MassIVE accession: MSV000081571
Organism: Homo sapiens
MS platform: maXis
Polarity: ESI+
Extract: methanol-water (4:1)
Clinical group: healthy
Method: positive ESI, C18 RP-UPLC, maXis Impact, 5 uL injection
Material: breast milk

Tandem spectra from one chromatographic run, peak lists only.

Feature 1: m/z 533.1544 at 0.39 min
170.0335=0.04 173.0249=0.03 182.0333=0.22 191.0386=0.38 200.0444=0.21 219.0178=0.03 237.0252=0.05 242.0597=0.03 251.0543=0.03 261.0284=0.10 263.0590=0.29 272.0656=0.44 279.0380=0.10 281.0700=0.32 321.0505=0.11 332.0847=0.03 344.0855=0.13 353.0922=0.38 362.0964=1.00 363.0587=0.04 363.1010=0.08 381.0695=0.03

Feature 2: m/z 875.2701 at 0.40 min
353.0927=0.03 362.0967=1.00 363.0997=0.07 364.0919=0.03 533.1534=0.13 533.6542=0.04

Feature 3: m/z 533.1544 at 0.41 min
158.9961=0.03 182.0324=0.25 191.0373=0.48 200.0437=0.26 201.0087=0.03 209.0490=0.03 242.0548=0.07 261.0280=0.11 263.0592=0.29 272.0649=0.51 279.0380=0.11 281.0701=0.24 321.0475=0.16 323.0815=0.04 332.0829=0.05 344.0857=0.15 353.0908=0.46 354.0961=0.03 362.0978=1.00 363.0621=0.06 363.1006=0.06 381.0711=0.05

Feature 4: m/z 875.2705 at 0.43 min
353.0918=0.05 362.0968=1.00 363.0993=0.09 364.0949=0.03 533.1531=0.11 533.6561=0.05

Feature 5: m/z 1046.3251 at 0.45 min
163.0601=0.04 325.1121=0.05 343.1238=0.04 362.0961=1.00 363.0993=0.08 364.0936=0.02 365.1051=0.31 366.1367=0.04 533.1530=0.39 533.6572=0.16 534.1537=0.05

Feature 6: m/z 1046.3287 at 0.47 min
163.0606=0.05 325.1128=0.05 343.1269=0.06 362.0965=1.00 363.0978=0.10 364.0945=0.02 365.1056=0.25 366.1105=0.03 366.1395=0.02 533.1544=0.37 533.6549=0.13 534.1618=0.03

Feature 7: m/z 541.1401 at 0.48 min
85.0294=0.11 97.0292=0.07 115.0388=0.07 145.0478=0.25 186.9622=0.14 234.9877=0.21 258.9993=0.07 276.9997=1.00 278.0052=0.16 289.0018=0.11 295.0122=0.17 301.0030=0.08 321.0289=0.11 331.0131=0.09 337.0188=0.13 338.0228=0.12 361.0860=0.10 370.0867=0.07 379.0306=0.14 395.0485=0.07 397.0427=0.59 398.0520=0.09

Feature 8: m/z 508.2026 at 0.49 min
103.0590=0.03 120.0803=1.00 121.0814=0.09 131.0490=0.06 145.0495=0.02 149.0569=0.05 163.0604=0.02 166.0861=0.53 167.0900=0.11 365.1050=0.07

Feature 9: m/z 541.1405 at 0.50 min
145.0522=0.08 163.0604=0.12 199.0225=0.09 210.9689=0.14 216.9778=0.19 228.9793=0.13 234.9879=0.14 271.0480=0.09 277.0016=1.00 279.0011=0.12 279.0391=0.09 288.9990=0.19 289.0605=0.11 295.0104=0.18 319.0133=0.14 337.0214=0.19 370.0786=0.11 378.0295=0.11 379.0311=0.45 397.0440=0.53 399.0361=0.08 457.0555=0.08

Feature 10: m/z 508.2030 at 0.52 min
107.0471=0.03 120.0803=1.00 121.0836=0.05 131.0499=0.08 145.0498=0.04 149.0634=0.03 166.0858=0.69 167.0885=0.07 279.0397=0.03 365.1031=0.14

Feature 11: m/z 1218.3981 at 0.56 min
138.0513=0.05 145.0502=0.03 204.0843=0.10 325.1120=0.09 343.1201=0.06 360.1544=0.07 362.0958=1.00 363.1015=0.07 364.0919=0.05 365.1079=0.34 366.1375=0.23 512.1927=0.07 533.1528=0.92 533.6577=0.39 534.1597=0.25 535.1600=0.03 702.7385=0.03 704.2166=0.08 704.7098=0.06 707.2076=0.03 876.2869=0.12 877.2927=0.06

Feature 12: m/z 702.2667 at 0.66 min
145.0488=0.09 163.0594=0.28 182.0341=0.02 263.0598=0.02 272.0669=0.07 281.0678=0.07 325.1139=0.16 332.0870=0.02 343.1179=0.02 344.0860=0.05 353.0918=0.12 357.2126=0.03 362.0966=1.00 363.0982=0.07 365.1041=0.16
